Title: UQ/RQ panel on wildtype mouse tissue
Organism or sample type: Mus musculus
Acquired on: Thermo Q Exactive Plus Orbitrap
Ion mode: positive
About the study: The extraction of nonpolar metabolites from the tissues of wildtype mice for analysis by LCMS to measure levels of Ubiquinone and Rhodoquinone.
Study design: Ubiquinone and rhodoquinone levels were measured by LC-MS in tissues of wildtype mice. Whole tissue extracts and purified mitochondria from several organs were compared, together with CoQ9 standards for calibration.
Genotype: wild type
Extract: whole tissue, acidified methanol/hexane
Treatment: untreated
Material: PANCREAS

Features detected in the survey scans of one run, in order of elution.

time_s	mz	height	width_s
589	675.497	2.3e4	11
589	718.561	1.8e4	7
589	855.956	1.7e4	3
589	701.534	1.7e4	1
589	946.316	1.5e4	1
589	654.547	1.5e4	5
589	947.319	2.0e4	5
589	841.431	4.2e4	8
589	860.418	3.9e4	3
589	793.679	2.8e4	12
589	982.298	2.1e4	1
589	843.664	1.8e4	4
589	850.462	3.9e4	1
589	926.441	2.7e4	1
589	910.558	2.5e4	2
589	811.699	1.9e4	4
589	869.463	1.7e4	2
589	948.321	2.3e4	5
589	806.568	1.9e4	4
589	839.403	3.9e4	5
589	893.649	1.8e4	13
589	815.687	3.4e4	1
589	927.435	2.6e4	4
589	983.298	2.5e4	5
589	948.560	1.9e4	4
590	861.429	2.2e4	1
590	937.463	2.0e4	3
590	946.296	2.6e4	2
590	864.609	2.1e4	14
590	655.564	3.2e4	9
590	813.406	2.7e4	5
590	982.293	2.5e4	4
590	960.553	1.9e4	3
590	624.200	1.7e4	8
590	676.501	1.4e4	6
590	982.278	3.0e4	2
590	925.500	1.8e4	6
590	879.532	3.9e4	6
590	851.470	2.8e4	3
590	790.234	2.7e4	18
590	702.525	2.1e4	11
590	877.403	1.8e4	10
590	701.547	1.6e4	3
590	846.956	1.4e4	2
590	843.441	3.5e4	3
590	906.646	3.5e4	8
590	814.402	2.9e4	6
590	702.516	2.3e4	2
590	834.619	1.4e4	5
591	852.490	3.9e4	1
591	819.457	2.9e4	1
591	862.571	2.0e4	2
591	854.963	1.8e4	3
591	831.417	4.1e4	11
591	939.480	3.4e4	10
591	885.559	3.2e4	6
591	944.317	2.8e4	4
591	938.459	1.9e4	2
591	998.514	1.8e4	9
591	815.684	3.4e4	6
591	926.432	3.2e4	4
591	875.490	2.2e4	1
591	980.309	2.2e4	3
591	902.419	2.1e4	3
591	975.431	1.4e4	1
591	876.382	3.0e4	2
591	946.318	2.3e4	3
591	801.415	1.9e4	5
591	825.464	1.4e4	1
591	842.573	2.2e4	5
591	633.581	1.6e4	15
591	771.988	1.5e4	11
591	872.628	1.4e4	7
591	804.025	2.3e4	6
591	846.619	1.5e4	4
592	852.499	3.4e4	2
592	833.431	2.5e4	8
592	776.408	1.9e4	7
592	842.433	2.9e4	3
592	819.452	3.3e4	2
592	863.417	2.0e4	1
592	937.457	1.8e4	3
592	827.684	1.6e4	10
592	776.539	3.0e4	5
592	704.574	2.7e4	5
592	775.399	2.4e4	8
592	945.576	3.1e4	1
592	775.540	2.3e4	3
592	862.423	1.9e4	4
592	733.393	1.4e4	4
593	889.590	3.6e4	29
593	876.400	3.0e4	7
593	795.544	2.0e4	2
593	756.571	1.6e4	3
593	785.450	1.6e4	2
593	960.549	1.9e4	3
593	931.474	1.6e4	3
593	980.298	1.5e4	2
593	849.467	3.4e4	7
593	973.437	3.0e4	5
593	851.481	2.3e4	2
593	819.443	3.2e4	7
593	809.498	1.8e4	2
593	928.441	1.5e4	3
593	832.430	3.2e4	12
593	843.448	2.5e4	9
593	784.491	2.1e4	3
593	800.905	1.7e4	2
593	840.998	1.4e4	2
593	973.450	2.6e4	2
593	917.463	1.9e4	3
593	861.436	1.7e4	1
594	805.488	3.2e4	4
594	824.455	2.7e4	2
594	969.493	2.4e4	6
594	972.469	2.2e4	3
594	788.736	1.4e4	3
594	828.509	3.8e4	5
594	945.556	2.1e4	3
594	783.487	1.9e4	3
594	789.011	1.7e4	3
594	827.476	1.6e4	2
594	846.617	1.4e4	3
594	843.666	1.7e4	8
594	947.568	1.4e4	2
594	823.441	2.7e4	7
594	970.510	2.2e4	2
595	902.593	2.2e4	1
595	851.470	2.0e4	2
595	756.575	1.6e4	3
595	824.444	2.3e4	1
595	778.451	1.6e4	1
595	886.564	2.1e4	7
595	797.003	2.4e4	7
595	907.511	1.5e4	3
595	800.653	1.7e4	2
595	784.480	1.6e4	3
596	885.552	3.8e4	5
596	966.506	2.4e4	2
596	718.550	1.5e4	7
596	828.493	3.8e4	2
596	745.492	2.6e4	11
596	970.491	2.6e4	5
596	842.445	2.1e4	8
596	779.466	2.0e4	7
596	779.985	1.7e4	10
596	809.499	2.1e4	2
596	798.537	1.5e4	1
596	795.552	1.4e4	5
596	824.451	2.6e4	2
596	926.462	1.4e4	2
596	785.598	2.0e4	1
596	863.431	1.5e4	7
596	875.495	2.4e4	8
596	783.576	1.7e4	2
596	967.492	1.5e4	2
597	828.502	3.7e4	2
597	925.517	1.9e4	2
597	783.476	1.9e4	1
597	966.493	2.5e4	3
597	806.444	1.5e4	6
597	808.659	1.6e4	3
597	776.538	2.8e4	5
597	916.460	2.2e4	7
597	806.568	1.6e4	3
597	820.590	1.5e4	4
598	970.505	2.5e4	2
598	800.649	1.9e4	2
598	759.419	1.9e4	1
598	877.566	3.4e4	10
598	902.594	3.0e4	3
598	893.474	2.7e4	3
598	971.466	2.4e4	1
598	929.776	1.4e4	10
598	995.510	1.8e4	2
598	995.522	2.5e4	9
598	819.458	2.5e4	1
598	779.478	2.4e4	1
598	805.475	2.0e4	3
598	737.535	1.6e4	2
598	675.498	1.4e4	5
598	970.491	2.3e4	1
598	903.570	2.3e4	5
598	769.546	2.2e4	7
598	884.427	1.4e4	2
598	824.457	2.6e4	4
598	800.657	1.5e4	2
598	862.420	1.4e4	3
599	882.441	3.1e4	1
599	850.473	2.5e4	4
599	943.483	2.0e4	4
599	711.516	3.4e4	30
599	902.571	2.6e4	1
599	815.690	2.7e4	3
599	946.565	1.7e4	1
600	829.488	1.9e4	2
600	816.535	3.3e4	12
600	942.486	2.2e4	3
600	831.425	2.2e4	2
600	913.446	3.3e4	4
600	780.590	1.4e4	2
600	804.474	2.4e4	1
600	915.450	1.9e4	6
600	747.503	1.7e4	2
600	702.532	1.5e4	1
600	912.441	2.9e4	2
600	863.564	1.9e4	2
600	918.549	3.5e4	2
600	920.577	3.0e4	1
600	934.588	1.6e4	2
600	887.427	1.4e4	2
601	920.555	2.7e4	2
601	939.455	1.6e4	2
601	883.545	3.1e4	2
601	815.534	2.1e4	5
601	697.483	2.4e4	9
601	826.565	2.1e4	2
601	911.564	3.7e4	5
601	832.678	3.6e4	4
601	914.449	2.7e4	6
601	848.653	1.8e4	5
601	935.600	1.4e4	2
601	908.531	3.8e4	4
601	894.471	2.5e4	6
601	980.436	2.1e4	1
601	796.533	2.5e4	3
601	938.442	1.7e4	3
601	842.423	2.8e4	1
601	932.543	2.8e4	3
601	921.462	1.7e4	1
601	980.428	1.6e4	3
601	871.457	1.5e4	3
602	746.481	3.7e4	2
602	832.660	3.4e4	2
602	929.501	3.2e4	2
602	934.603	2.8e4	2
602	857.528	2.7e4	1
602	928.448	2.4e4	2
602	736.550	2.2e4	1
602	960.440	1.9e4	2
602	970.479	3.6e4	2
602	893.459	3.2e4	2
602	886.405	3.0e4	2
602	867.439	2.5e4	2
602	854.433	2.4e4	2
602	912.602	1.9e4	5
602	934.425	1.8e4	2
602	853.452	2.7e4	1
602	856.509	1.9e4	1
602	870.435	3.4e4	5
602	856.517	2.3e4	2
602	933.546	2.2e4	4
602	780.584	2.0e4	2
602	850.453	1.8e4	1
602	832.504	1.5e4	2
602	863.563	2.3e4	3
602	845.463	2.0e4	13
602	868.576	1.7e4	3
602	757.559	3.1e4	5
602	619.309	1.8e4	2
602	869.453	1.5e4	2
603	861.528	3.1e4	3
603	839.630	2.7e4	1
603	726.538	2.3e4	4
603	712.504	1.6e4	6
603	857.511	1.6e4	1
603	815.673	3.1e4	2
603	862.423	2.1e4	8
603	852.586	2.1e4	1
603	864.625	1.8e4	2
603	918.530	1.9e4	1
603	920.557	1.8e4	2
603	851.468	2.5e4	2
603	962.561	2.1e4	2
603	842.563	1.4e4	2
604	906.624	4.0e4	11
604	830.508	2.8e4	1
604	896.472	2.7e4	6
604	898.485	1.7e4	6
604	928.593	1.6e4	11
604	800.571	4.0e4	2
604	903.567	3.3e4	2
604	925.519	3.0e4	4
604	912.428	2.5e4	2
604	796.552	1.7e4	1
604	863.428	1.6e4	2
604	900.547	1.5e4	3
604	897.485	3.3e4	3
604	825.453	2.8e4	3
604	800.451	2.3e4	3
604	847.650	1.5e4	2
604	815.673	3.3e4	1
604	913.442	2.4e4	3
604	912.442	2.3e4	2
604	893.462	2.3e4	7
605	840.435	3.8e4	19
605	911.549	1.7e4	1
605	923.496	1.6e4	3
605	861.545	2.6e4	2
605	794.551	1.9e4	3
605	864.616	1.7e4	3
605	894.476	1.6e4	1
605	728.532	2.1e4	3
605	821.446	2.1e4	6
605	875.497	3.1e4	3
605	819.593	3.1e4	10
606	854.403	3.1e4	7
606	857.424	1.6e4	3
606	764.232	3.2e4	3
606	740.302	2.5e4	8
606	907.508	2.6e4	3
606	790.235	2.4e4	2
606	817.544	2.1e4	1
606	855.427	1.7e4	11
606	939.463	1.6e4	10
606	861.556	2.4e4	3
607	728.531	2.2e4	19
607	878.575	3.3e4	3
607	815.683	3.3e4	3
607	822.441	2.9e4	11
607	830.399	2.7e4	2
608	796.430	1.5e4	3
608	913.454	2.4e4	12
608	805.470	1.8e4	3
608	894.465	1.4e4	8
608	803.465	3.5e4	6
608	861.534	2.5e4	2
608	794.440	1.9e4	13
608	915.458	1.8e4	9
608	821.448	2.5e4	10
608	830.423	2.0e4	2
608	832.448	1.8e4	1
608	630.543	1.6e4	3
609	856.410	3.2e4	7
609	861.557	2.9e4	2
609	875.491	2.5e4	12
609	802.632	1.8e4	4
609	702.528	1.6e4	8
609	833.422	1.5e4	2
609	787.616	3.0e4	4
609	785.598	1.8e4	2
609	834.617	1.7e4	5
609	814.523	3.5e4	8
609	892.645	2.7e4	20
609	780.466	1.4e4	3
610	857.426	1.6e4	3
610	698.511	4.3e4	45
610	994.511	1.8e4	14
610	721.588	1.6e4	9
610	809.481	2.0e4	1
610	996.509	2.0e4	9
610	830.401	2.4e4	1
610	843.663	1.9e4	11
610	830.425	2.2e4	1
611	740.248	3.6e4	35
611	792.661	1.6e4	1
611	845.610	1.5e4	2
611	787.617	3.0e4	1
611	825.470	2.0e4	24
611	883.523	1.8e4	5
611	942.478	1.8e4	10
611	862.565	2.4e4	1
611	856.430	1.9e4	2
611	826.563	1.5e4	1
612	794.571	2.7e4	8
612	788.738	1.6e4	11
612	831.424	1.5e4	2
612	692.518	3.0e4	37
612	699.513	2.3e4	21
612	854.427	1.8e4	2
612	843.447	1.8e4	29
612	907.524	1.8e4	1
612	882.507	1.6e4	1
612	740.797	4.2e4	29
612	886.546	2.7e4	1
612	817.538	2.7e4	5
612	864.433	2.9e4	6
612	968.488	1.6e4	8
613	796.537	2.0e4	2
613	802.625	1.8e4	2
613	797.536	1.6e4	3
613	788.914	1.5e4	6
613	910.545	2.5e4	10
613	794.555	1.8e4	1
613	630.626	1.5e4	1
613	779.478	1.7e4	2
613	785.615	2.4e4	1
613	889.565	2.2e4	1
613	843.682	2.0e4	2
613	805.478	1.9e4	2
613	834.605	1.9e4	4
613	819.595	3.5e4	23
613	883.512	1.7e4	2
613	720.591	3.8e4	43
613	819.602	3.0e4	1
613	834.491	2.7e4	4
613	808.480	1.7e4	1
613	856.432	1.8e4	2
614	886.572	3.4e4	3
614	773.522	3.0e4	14
